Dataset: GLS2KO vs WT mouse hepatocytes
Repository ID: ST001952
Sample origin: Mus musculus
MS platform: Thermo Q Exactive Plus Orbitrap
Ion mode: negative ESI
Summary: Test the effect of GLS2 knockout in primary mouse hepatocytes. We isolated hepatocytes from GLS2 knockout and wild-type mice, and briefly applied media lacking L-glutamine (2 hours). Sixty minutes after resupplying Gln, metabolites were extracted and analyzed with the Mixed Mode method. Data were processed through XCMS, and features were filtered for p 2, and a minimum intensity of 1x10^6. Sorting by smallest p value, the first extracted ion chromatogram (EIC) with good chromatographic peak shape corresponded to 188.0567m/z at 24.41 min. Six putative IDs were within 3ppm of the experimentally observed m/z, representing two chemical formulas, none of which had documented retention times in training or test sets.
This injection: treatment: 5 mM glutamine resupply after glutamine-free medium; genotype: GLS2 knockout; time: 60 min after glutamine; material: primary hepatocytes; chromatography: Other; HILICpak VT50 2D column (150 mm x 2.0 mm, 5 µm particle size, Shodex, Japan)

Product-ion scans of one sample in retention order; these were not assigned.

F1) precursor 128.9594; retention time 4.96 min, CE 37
strong (>30%): 73.9195 83.8287 87.8051 87.9197

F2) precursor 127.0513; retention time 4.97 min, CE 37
strong (>30%): 126.9051

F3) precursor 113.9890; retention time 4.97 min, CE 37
strong (>30%): 72.3522

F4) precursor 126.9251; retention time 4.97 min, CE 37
strong (>30%): 126.9051
weak (<5%): 127.0488

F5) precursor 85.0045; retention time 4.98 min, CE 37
strong (>30%): 85.0044
medium (5-30%): 57.9933
weak (<5%): 63.9129 71.5380

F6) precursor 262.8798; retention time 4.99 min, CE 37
strong (>30%): 126.9051
medium (5-30%): 56.5253 58.5284 68.4122 72.3538 87.3919 88.9498 124.5570 190.7568 194.8925

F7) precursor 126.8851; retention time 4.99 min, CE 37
strong (>30%): 126.9051

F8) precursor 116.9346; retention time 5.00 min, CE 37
strong (>30%): 73.0295 90.0099 116.9349
medium (5-30%): 71.0374 85.9141

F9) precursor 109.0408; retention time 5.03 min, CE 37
strong (>30%): 67.0300 71.6960 109.0408
medium (5-30%): 52.3407 64.1822 75.3567 86.6146 103.0262

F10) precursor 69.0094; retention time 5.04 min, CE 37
strong (>30%): 69.0095
medium (5-30%): 51.0065
weak (<5%): 56.2430

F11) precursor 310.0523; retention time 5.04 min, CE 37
strong (>30%): 102.0559 170.0442 174.0770
medium (5-30%): 112.9858 130.0871

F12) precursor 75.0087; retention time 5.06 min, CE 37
strong (>30%): 75.0088
medium (5-30%): 72.9932

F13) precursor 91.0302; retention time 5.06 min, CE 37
strong (>30%): 91.0304
medium (5-30%): 50.0033 55.2814 67.6402 72.7299

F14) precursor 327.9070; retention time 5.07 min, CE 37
strong (>30%): 126.9051

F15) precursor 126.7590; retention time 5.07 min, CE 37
strong (>30%): 126.9051

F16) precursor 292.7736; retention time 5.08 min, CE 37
strong (>30%): 126.9051
medium (5-30%): 292.7740

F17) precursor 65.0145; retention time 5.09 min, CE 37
strong (>30%): 65.0145
medium (5-30%): 64.0067

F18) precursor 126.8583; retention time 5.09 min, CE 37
strong (>30%): 126.9052
weak (<5%): 127.0515

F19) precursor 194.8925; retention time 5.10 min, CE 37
strong (>30%): 126.9051

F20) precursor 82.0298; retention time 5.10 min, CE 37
strong (>30%): 56.1754 63.2208 64.9172 72.5481 82.0299

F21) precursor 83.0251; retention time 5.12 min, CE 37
strong (>30%): 83.0252
weak (<5%): 72.3400 72.3435 77.7949

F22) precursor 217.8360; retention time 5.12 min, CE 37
strong (>30%): 126.9051 217.8362
weak (<5%): 77.0258 112.0438

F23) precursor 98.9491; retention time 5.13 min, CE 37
strong (>30%): 98.9490
weak (<5%): 82.9541

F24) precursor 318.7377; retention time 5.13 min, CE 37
strong (>30%): 318.7373
medium (5-30%): 126.9050
weak (<5%): 50.2619 56.8858 58.5669 67.4609 72.5947 106.6519 107.2548 141.1936 175.8468

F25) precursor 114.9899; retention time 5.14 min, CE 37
strong (>30%): 73.0408
medium (5-30%): 65.0447 88.9003

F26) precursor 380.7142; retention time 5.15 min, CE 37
strong (>30%): 126.9051
medium (5-30%): 380.7150

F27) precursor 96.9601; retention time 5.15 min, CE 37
strong (>30%): 96.9601
weak (<5%): 55.5212 60.6098 72.4622 78.9591 84.2269 88.2318

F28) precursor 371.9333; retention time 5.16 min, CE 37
strong (>30%): 126.9051

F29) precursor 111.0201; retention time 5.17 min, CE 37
strong (>30%): 64.0191 66.6430 71.8963 80.7989 108.7023 111.0203

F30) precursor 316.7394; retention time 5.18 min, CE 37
strong (>30%): 112.9858 316.7399
medium (5-30%): 126.9051

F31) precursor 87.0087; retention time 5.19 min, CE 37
strong (>30%): 53.1590 68.9385 72.2856 73.1825

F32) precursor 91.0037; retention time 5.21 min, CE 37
strong (>30%): 50.0033 72.8096

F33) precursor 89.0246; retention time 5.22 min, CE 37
strong (>30%): 89.0247
medium (5-30%): 56.9223 60.9686

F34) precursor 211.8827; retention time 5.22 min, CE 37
strong (>30%): 126.9052
medium (5-30%): 211.8826

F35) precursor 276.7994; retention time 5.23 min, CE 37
strong (>30%): 126.9051 276.7996

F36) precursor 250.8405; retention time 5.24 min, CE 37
strong (>30%): 100.9462
medium (5-30%): 126.9051 250.8408

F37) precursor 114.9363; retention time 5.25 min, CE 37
strong (>30%): 114.9363
weak (<5%): 52.0243 72.0895 73.0409

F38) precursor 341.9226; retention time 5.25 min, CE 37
strong (>30%): 126.9052

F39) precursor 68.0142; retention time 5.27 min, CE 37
strong (>30%): 50.0033 68.0142
weak (<5%): 65.9987

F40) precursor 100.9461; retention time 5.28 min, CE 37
strong (>30%): 100.9461
weak (<5%): 57.0344 84.9512

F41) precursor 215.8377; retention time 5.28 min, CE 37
strong (>30%): 126.9051 215.8378

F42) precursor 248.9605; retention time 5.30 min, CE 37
strong (>30%): 98.9491
medium (5-30%): 112.9857 126.9051

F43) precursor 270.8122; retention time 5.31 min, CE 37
strong (>30%): 126.9052

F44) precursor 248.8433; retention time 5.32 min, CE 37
strong (>30%): 98.9491
medium (5-30%): 112.9855 126.9050 248.8436

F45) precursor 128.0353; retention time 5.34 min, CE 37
strong (>30%): 71.6984 128.0355
medium (5-30%): 53.5587 96.9716 99.3048

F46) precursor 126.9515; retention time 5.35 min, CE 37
strong (>30%): 126.9051

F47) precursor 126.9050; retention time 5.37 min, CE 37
strong (>30%): 126.9051

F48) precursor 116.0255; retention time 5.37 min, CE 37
strong (>30%): 89.0146 116.0254
medium (5-30%): 72.6401 76.5742 77.9467 89.4133 107.2361
weak (<5%): 83.1640 109.6283

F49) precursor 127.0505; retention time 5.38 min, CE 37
strong (>30%): 126.9052
weak (<5%): 127.0483

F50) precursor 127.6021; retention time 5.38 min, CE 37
strong (>30%): 60.7644 72.3670 74.9772 93.3336

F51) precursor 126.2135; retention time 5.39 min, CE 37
strong (>30%): 54.9647 59.8542 60.2681 66.5228 70.6021 82.2979
